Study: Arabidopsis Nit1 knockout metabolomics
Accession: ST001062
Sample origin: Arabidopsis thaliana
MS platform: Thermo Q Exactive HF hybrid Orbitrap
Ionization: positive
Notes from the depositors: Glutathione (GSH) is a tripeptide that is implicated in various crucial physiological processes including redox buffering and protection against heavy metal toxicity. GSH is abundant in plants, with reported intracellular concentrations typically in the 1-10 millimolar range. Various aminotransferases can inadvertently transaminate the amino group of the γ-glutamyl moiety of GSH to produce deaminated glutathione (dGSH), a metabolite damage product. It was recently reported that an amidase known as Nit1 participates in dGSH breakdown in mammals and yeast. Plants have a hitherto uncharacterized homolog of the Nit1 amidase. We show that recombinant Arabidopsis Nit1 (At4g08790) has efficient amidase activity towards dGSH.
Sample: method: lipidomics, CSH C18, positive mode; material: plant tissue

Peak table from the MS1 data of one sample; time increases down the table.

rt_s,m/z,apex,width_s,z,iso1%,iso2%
313,165.0912,5.6e5,2,-,-,-
313,991.6359,5.4e5,2,1,43,-
313,478.3898,5.2e5,2,-,-,-
313,214.1016,1.1e6,3,-,-,-
313,986.6787,8.7e5,4,1,67,-
313,778.5966,5.1e5,3,-,-,-
314,885.5538,5.1e6,7,1,58,-
314,749.5339,2.9e6,5,1,51,-
314,226.8765,2.2e6,6,-,-,-
314,227.1271,1.5e6,6,-,-,-
314,226.8837,1.4e6,6,2,37,-
314,836.6369,9.7e5,3,1,61,-
314,909.6316,6.0e5,5,-,-,-
314,740.5671,5.8e5,3,1,23,-
315,629.2256,4.6e5,5,-,-,-
315,480.5506,9.9e5,4,1,51,-
316,906.5158,5.1e6,4,-,-,-
317,912.5322,1.9e6,6,1,16,-
317,994.6285,1.7e6,5,1,74,42
317,907.6069,1.2e6,5,-,-,-
317,227.1343,1.0e6,6,-,-,-
317,908.6312,9.8e5,6,-,-,-
317,227.3770,8.2e5,6,-,-,-
317,1008.6456,5.9e5,5,1,89,45
317,826.5956,1.3e6,4,1,52,-
317,771.5160,2.8e6,3,1,40,-
317,922.5039,5.8e5,3,1,74,-
317,747.6085,5.6e5,3,-,-,-
317,921.5041,5.5e5,3,-,-,-
317,766.6211,5.1e5,6,-,-,-
318,953.6178,5.1e6,2,1,49,13
318,948.6620,3.0e6,3,1,56,16
318,704.5234,2.5e6,3,1,40,-
318,690.5082,2.2e6,5,1,33,-
318,580.4941,2.2e6,3,1,46,-
318,812.6173,1.9e6,3,1,55,-
318,814.5598,1.7e6,4,-,-,-
318,953.5316,1.1e6,3,1,72,42
318,214.1005,1.1e6,4,-,-,-
318,714.5072,1.0e6,4,-,-,-
318,575.5048,9.9e5,2,-,-,-
318,790.5367,9.8e5,2,-,-,-
318,794.5668,9.0e5,2,1,52,-
318,800.6552,8.1e5,5,1,55,-
318,792.5623,7.6e5,10,1,57,-
318,888.5047,6.0e5,4,-,-,-
318,193.1430,5.3e5,3,-,-,-
318,673.4812,5.1e5,2,-,-,-
318,887.4934,5.0e5,3,-,-,-
318,695.4640,6.9e5,3,-,-,-
318,585.4504,5.8e5,4,-,-,-
318,866.5876,5.4e5,4,-,-,-
318,744.5995,4.6e5,2,-,-,-
320,764.5213,4.9e6,3,1,48,11
320,606.5098,4.3e6,4,1,38,10
320,905.5801,3.1e6,3,1,64,-
320,758.5698,2.6e6,5,1,52,-
320,887.5668,1.8e6,4,1,51,-
320,746.5766,1.7e6,4,1,44,-
320,680.5989,1.4e6,5,1,60,14
320,185.6313,1.1e6,3,-,-,-
320,888.6304,1.1e6,3,1,43,-
320,611.4648,8.8e5,4,1,41,-
320,765.6178,7.8e5,6,-,-,-
320,664.6038,7.7e5,6,1,59,-
320,185.6366,7.7e5,3,-,-,-
320,601.5186,6.5e5,4,1,56,-
320,185.8821,5.6e5,3,-,-,-
320,852.6118,5.5e5,3,1,45,-
320,756.5542,3.0e6,3,1,50,-
320,751.5335,2.3e6,3,1,41,-
320,902.6484,5.4e5,3,1,43,-
320,583.4155,4.6e5,6,1,56,-
320,797.5192,4.4e5,5,1,55,-
320,324.2173,2.6e6,10,1,22,-
320,820.5832,6.8e5,3,1,54,-
321,786.6010,4.2e6,3,1,42,9
321,812.5802,8.9e5,3,1,50,-
321,605.5505,8.1e5,2,1,31,-
321,769.4888,7.4e5,6,1,42,-
321,786.5064,7.2e5,3,1,40,-
321,867.5438,6.3e5,3,1,35,-
321,933.5754,5.8e5,3,1,61,-
321,436.3425,5.6e5,7,1,34,-
321,605.5158,5.5e5,3,-,-,-
321,209.0811,5.1e5,3,-,-,-
321,551.4257,4.9e5,3,-,-,-
321,191.0705,4.8e5,5,-,-,-
321,688.4922,4.7e5,6,-,-,-
321,445.3681,7.9e5,4,1,36,-
321,478.3898,5.3e5,7,1,42,-
322,406.7941,1.1e6,3,2,44,-
322,281.1653,6.3e5,15,-,-,-
322,301.1412,1.9e6,7,1,22,-
322,214.1010,1.2e6,8,-,-,-
322,413.2667,5.7e5,7,-,-,-
322,188.0549,5.6e5,10,-,-,-
323,484.4519,4.2e6,3,1,36,6
323,551.5042,1.2e6,4,1,49,-
323,187.0577,6.3e5,9,-,-,-
323,611.5560,3.0e6,4,1,49,12
323,815.5655,2.2e6,3,1,54,11
323,236.1678,1.8e6,16,-,-,-
323,567.4204,8.9e5,3,1,38,-
323,669.5594,6.8e5,3,1,55,-
323,740.5483,6.0e5,2,1,55,-
323,745.5930,5.2e5,9,-,-,-
323,692.6365,4.5e5,3,1,50,-
324,810.6093,1.7e6,4,1,51,-
324,629.5666,1.6e6,4,1,50,-
324,214.1013,1.2e6,8,-,-,-
324,653.4550,8.0e5,3,1,34,-
324,660.5585,2.7e6,3,1,54,12
324,522.5978,2.4e6,4,1,45,9
324,615.4994,2.1e6,3,1,45,16
324,214.0803,1.5e6,6,-,-,-
324,659.5368,9.6e5,3,-,-,-
324,159.0305,7.7e5,8,-,-,-
324,214.0743,5.5e5,5,-,-,-
324,233.1124,5.4e5,12,-,-,-
325,538.5203,6.3e5,3,-,-,-
325,158.1284,5.5e5,4,-,-,-
325,597.4881,5.3e5,3,-,-,-
326,772.0763,4.5e5,3,-,-,-
326,788.6261,3.5e6,3,1,52,13
326,184.0735,1.2e6,3,-,-,-
326,773.5314,1.1e6,3,1,42,-
326,931.5601,8.7e5,3,1,22,-
326,489.3943,6.3e5,3,-,-,-
326,626.5723,5.5e5,3,-,-,-
326,124.9999,4.7e5,3,-,-,-
326,190.3936,3.7e6,3,-,-,-
326,577.5199,3.0e6,4,1,45,-
326,190.3992,2.5e6,3,-,-,-
326,595.5281,9.3e5,4,-,-,-
326,755.5669,9.2e5,4,-,-,-
326,814.6427,8.8e5,7,1,66,-
326,760.9671,5.8e5,4,-,-,-
328,593.5146,5.3e6,4,1,41,-
328,193.1449,1.7e6,4,-,-,-
328,193.1505,9.9e5,5,-,-,-
328,263.2372,7.5e5,3,-,-,-
328,193.3958,7.4e5,4,-,-,-
328,304.2138,6.1e5,4,-,-,-
328,508.5452,8.8e5,3,1,42,-
328,610.5411,8.3e5,3,-,-,-
328,193.4013,4.8e5,2,-,-,-
328,745.5921,4.5e5,2,-,-,-
329,800.6210,2.8e6,7,1,49,16
329,756.5540,1.8e6,4,1,55,-
329,793.5231,9.6e5,2,1,41,-
329,1194.8191,4.0e6,3,1,97,38
329,512.4831,1.5e6,3,1,38,-
329,242.1209,7.2e5,42,-,-,-
329,854.5909,6.3e5,4,1,79,-
329,209.0811,5.8e5,2,-,-,-
331,808.5837,4.3e6,3,-,-,-
331,478.3897,5.5e5,6,-,-,-
331,436.3425,5.5e5,5,1,22,-
331,810.5952,5.2e5,2,-,-,-
331,556.5306,4.1e6,3,1,37,7
331,578.5127,5.1e5,3,-,-,-
331,619.5303,1.3e6,3,1,62,-
331,692.5227,5.9e5,5,1,51,-
332,601.5188,9.3e5,3,1,35,-
332,826.6407,7.2e5,3,1,41,-
333,929.5044,1.8e6,3,1,71,40
333,163.1330,1.8e6,34,-,-,-
333,658.5409,6.4e5,3,-,-,-
333,595.5126,5.1e5,3,-,-,-
333,552.4331,2.2e6,5,-,-,-
333,301.1411,1.5e6,6,1,25,-
333,553.4381,1.4e6,5,1,33,-
333,840.6564,7.0e5,3,1,44,26
333,123.6390,6.4e5,3,-,-,-
333,810.6255,5.3e5,2,-,-,-
333,214.0743,4.5e5,7,-,-,-
334,214.0803,1.3e6,5,-,-,-
334,219.0477,8.6e5,43,-,-,-
334,772.7181,6.0e5,3,-,-,-
334,876.5712,5.0e5,6,-,-,-
335,809.0847,1.3e6,4,-,-,-
335,196.8975,2.6e6,4,-,-,-
335,214.1015,1.1e6,13,-,-,-
335,824.5564,5.7e5,4,1,41,-
335,787.0165,4.5e5,3,-,-,-
336,196.6526,3.7e6,4,2,14,-
336,797.5917,2.0e6,4,2,100,-
336,196.9033,1.7e6,4,-,-,-
336,184.0735,7.6e5,3,-,-,-
336,786.2094,4.9e5,3,-,-,-
336,760.3518,4.9e5,3,-,-,-
336,304.2137,4.6e5,5,-,-,-
337,341.3055,7.1e5,6,-,-,-
337,214.0742,6.2e5,11,-,-,-
337,603.5356,4.5e5,3,-,-,-
337,902.6486,1.8e6,3,1,64,-
337,834.2207,7.0e5,3,-,-,-
337,824.6253,6.8e5,3,-,-,-
337,811.5931,4.5e5,5,-,-,-
338,141.0005,3.7e6,8,-,-,-
338,740.5198,1.3e6,3,1,45,-
339,834.5996,2.4e6,3,1,50,13
339,998.2896,1.1e6,3,1,92,86
339,436.3425,6.4e5,13,-,-,-
339,838.5583,5.7e5,6,-,-,-
339,835.2223,4.8e5,3,-,-,-
339,619.5301,1.2e6,4,1,50,13
339,819.5388,5.9e5,3,1,49,-
339,826.6372,4.6e5,6,-,-,-
340,582.5100,5.3e5,4,1,38,-
340,800.6563,2.5e6,4,1,58,18
340,414.3734,1.7e6,4,1,30,-
340,611.5559,1.5e6,6,1,61,13
340,664.6034,8.3e5,4,1,44,-
341,805.6115,5.7e5,4,1,64,-
341,629.5668,1.3e6,3,1,55,17
341,669.5594,6.1e5,5,1,52,-
342,929.6174,8.5e5,3,1,51,21
342,924.6577,4.9e5,8,-,-,-
342,302.1448,5.1e5,7,-,-,-
343,913.5097,2.2e6,4,1,66,35
343,890.5204,1.2e6,3,-,-,-
344,829.5813,3.2e6,4,1,57,17
344,824.6255,2.0e6,4,1,53,-
344,905.5799,1.9e6,4,1,72,22
344,766.6541,8.4e5,3,-,-,-
344,774.2548,6.6e5,3,1,77,54
344,978.6337,6.2e5,3,1,81,40
344,258.0979,5.7e5,32,-,-,-
344,748.6144,4.5e5,3,-,-,-
344,869.5593,8.2e5,4,1,71,29
345,789.6165,3.8e6,3,1,53,18
345,812.6922,1.9e6,4,1,61,22
345,151.0755,1.2e6,3,1,12,-
345,772.5814,6.1e5,7,1,42,-
345,838.6329,4.9e5,7,1,58,-
345,887.5663,1.3e6,6,1,50,13
345,767.6313,1.3e6,4,1,67,18
345,547.3461,9.4e5,4,1,49,9
345,815.6358,8.1e5,5,1,32,-
345,811.6734,7.0e5,5,-,-,-
346,214.0803,1.3e6,17,-,-,-
347,532.4403,4.5e6,5,1,33,5
347,828.6565,2.0e6,6,1,48,15
347,758.5705,1.7e6,4,1,56,-
347,791.5658,1.5e6,3,1,60,22
347,850.6391,1.5e6,6,1,51,-
347,760.5854,1.1e6,3,1,47,8
347,515.4135,1.1e6,4,-,-,-
347,156.1133,1.1e6,17,-,-,-
347,919.5591,1.1e6,3,1,68,20
347,508.5825,9.0e5,4,1,40,-
347,350.2546,8.2e5,17,1,21,-
347,624.6410,7.0e5,4,1,42,-
347,186.1353,6.2e5,4,-,-,-
347,516.4168,6.2e5,4,-,-,-
347,901.5492,5.9e5,4,1,68,-
347,955.6344,4.8e5,3,1,68,-
347,186.1406,4.4e5,3,-,-,-
347,800.6174,2.9e6,3,1,49,13
347,540.5357,2.0e6,3,1,36,-
347,834.6002,6.8e5,3,1,53,-
347,769.4878,4.8e5,5,1,60,-
347,187.0618,8.7e5,32,-,-,-
348,770.5706,4.4e6,4,1,53,-
348,993.6499,3.5e6,3,1,57,20
348,236.1679,2.1e6,15,1,9,-
348,868.6074,1.7e6,5,1,53,17
348,300.1449,1.1e6,44,-,-,-
348,478.3898,9.6e5,13,-,-,-
348,988.6944,9.5e5,3,1,60,21
348,788.5187,8.8e5,6,1,50,-
348,191.0706,5.1e5,5,-,-,-
348,865.5774,4.8e5,4,-,-,-
348,325.2209,4.5e5,15,-,-,-
348,842.5917,4.1e6,4,1,49,-
348,552.4299,6.8e5,3,1,31,-
349,131.1625,1.5e6,26,-,-,-
349,413.2668,6.5e5,5,1,25,-
349,451.3576,2.3e6,3,-,-,-
349,366.2643,1.4e6,17,-,-,-
349,452.3625,1.1e6,4,1,24,-
349,503.4101,7.4e5,3,1,26,-
350,551.4255,1.0e6,4,-,-,-
350,228.1051,5.9e5,32,-,-,-
350,844.5984,4.8e5,5,-,-,-
350,629.4553,1.8e6,3,1,37,-
350,864.5735,1.1e6,4,-,-,-
350,939.8240,4.7e5,3,1,82,-
351,160.0230,5.8e5,22,-,-,-
352,591.4991,4.1e6,3,1,48,9
352,573.4882,1.6e6,3,1,36,13
352,313.2738,1.3e6,3,1,18,-
352,335.2583,1.2e6,3,1,30,-
352,152.1284,8.4e5,3,-,-,-
352,152.1324,5.4e5,3,-,-,-
352,508.5824,2.8e6,3,1,40,9
352,789.6173,1.8e6,5,1,51,15
352,662.5738,1.6e6,3,1,63,15
352,617.5148,1.4e6,3,1,61,-
352,655.4708,8.7e5,2,1,43,-
352,599.5039,8.2e5,3,1,52,-
352,337.2739,8.1e5,2,1,22,-
352,751.6278,5.1e5,4,-,-,-
352,661.5519,5.1e5,2,-,-,-
352,671.4394,4.7e5,3,-,-,-
352,767.6324,5.3e5,3,1,54,-
353,753.5486,7.8e5,4,1,77,-
353,1165.0081,7.3e5,3,1,90,-
353,534.5251,5.4e6,3,1,35,12
353,607.3917,8.3e5,3,1,35,-
353,792.6058,7.8e5,3,1,46,-
353,731.4926,7.6e5,4,1,70,-
353,473.3997,6.2e5,5,1,41,-
353,800.6565,5.0e5,6,1,62,-
354,707.4921,3.9e6,4,-,-,-
354,574.5178,3.4e6,4,1,41,8
354,736.5435,2.3e6,3,1,46,-
354,165.8605,1.8e6,3,2,11,-
354,165.8651,1.3e6,3,-,-,-
354,748.5936,9.6e5,3,1,21,-
354,166.1113,8.4e5,3,-,-,-
354,170.1171,8.4e5,3,-,-,-
354,848.5064,8.2e5,3,1,50,-
354,723.5105,8.0e5,4,-,-,-
354,722.5313,7.2e5,4,-,-,-
354,812.5809,5.9e5,4,-,-,-
354,166.1159,5.8e5,3,-,-,-
354,187.6364,5.6e5,3,-,-,-
354,1126.0465,5.3e5,3,1,101,-
354,1171.0296,5.2e5,3,1,72,-
354,170.1216,5.2e5,3,-,-,-
354,1191.0254,4.9e5,4,1,91,-
354,800.6166,1.1e6,4,-,-,-
354,856.6074,9.3e5,5,1,50,55
354,701.4105,5.3e5,3,-,-,-
355,406.7941,6.9e5,5,-,-,-
356,888.5714,7.1e5,4,1,16,-
356,214.1020,1.4e6,21,-,-,-
356,214.0994,8.8e5,7,-,-,-
356,503.4102,4.8e5,3,1,38,-
357,611.5564,4.9e5,4,-,-,-
358,595.5303,2.4e6,3,-,-,-
358,795.5392,1.3e6,4,1,41,20
358,801.6209,8.9e5,4,-,-,-
358,612.5579,7.5e5,3,1,34,-
358,193.6490,6.9e5,3,-,-,-
358,191.0706,5.3e5,10,-,-,-
358,193.6547,4.5e5,3,-,-,-
358,757.5832,4.5e5,3,-,-,-
358,770.5709,3.5e6,4,1,57,12
358,802.6418,2.3e6,4,1,48,18
358,865.5270,1.5e6,3,1,60,20
358,209.0810,6.0e5,6,-,-,-
358,629.5667,5.5e5,3,1,62,-
358,420.8097,4.7e5,3,2,72,-
358,194.8878,4.6e5,4,-,-,-
358,840.6135,4.6e5,2,1,54,-
358,847.5520,4.6e5,4,1,43,-
359,909.5382,1.6e6,4,1,69,39
360,596.5288,1.4e6,5,1,39,4
360,762.6016,2.4e6,3,1,51,16
360,131.1625,1.5e6,10,-,-,-
360,891.5278,1.0e6,3,1,84,37
360,766.6526,5.3e5,4,1,66,-
360,325.2207,4.6e5,13,-,-,-
360,660.5574,8.6e5,3,1,43,-
360,812.6939,8.5e5,7,1,58,22
360,341.3056,7.3e5,4,1,25,-
360,579.5356,6.5e5,3,1,41,-
360,187.0577,5.9e5,15,-,-,-
360,475.4303,5.3e5,3,1,36,-
360,452.4833,5.0e5,3,-,-,-
360,151.0756,4.5e5,3,-,-,-
361,131.1630,1.2e6,3,-,-,-
361,1022.6017,4.6e5,3,1,95,55
362,768.5785,3.0e6,4,1,58,-
362,925.5352,1.1e6,4,1,69,31
362,436.3424,6.1e5,13,-,-,-
362,301.1413,3.6e6,6,1,20,-
362,324.2173,2.2e6,14,-,-,-
362,903.5644,2.1e6,4,-,-,-
362,413.2667,9.1e5,5,1,27,-
363,236.0741,1.1e6,43,1,15,-
363,233.1124,5.4e5,10,-,-,-
363,214.0742,5.7e5,10,-,-,-
363,236.1679,1.8e6,14,-,-,-
363,904.5671,1.3e6,4,1,36,9
363,782.6456,1.3e6,6,1,65,-
363,812.5781,5.8e5,4,1,54,-
363,428.3892,5.7e5,4,1,36,-
364,247.1668,5.1e5,41,-,-,-
364,767.6340,1.8e6,3,1,62,19
364,478.3898,7.8e5,11,-,-,-
364,811.6724,6.5e5,6,-,-,-
364,996.7167,6.2e5,3,1,53,77
364,596.5094,5.7e5,3,1,29,-
364,908.2385,4.9e5,3,1,63,72
365,680.6201,5.4e6,6,1,50,10
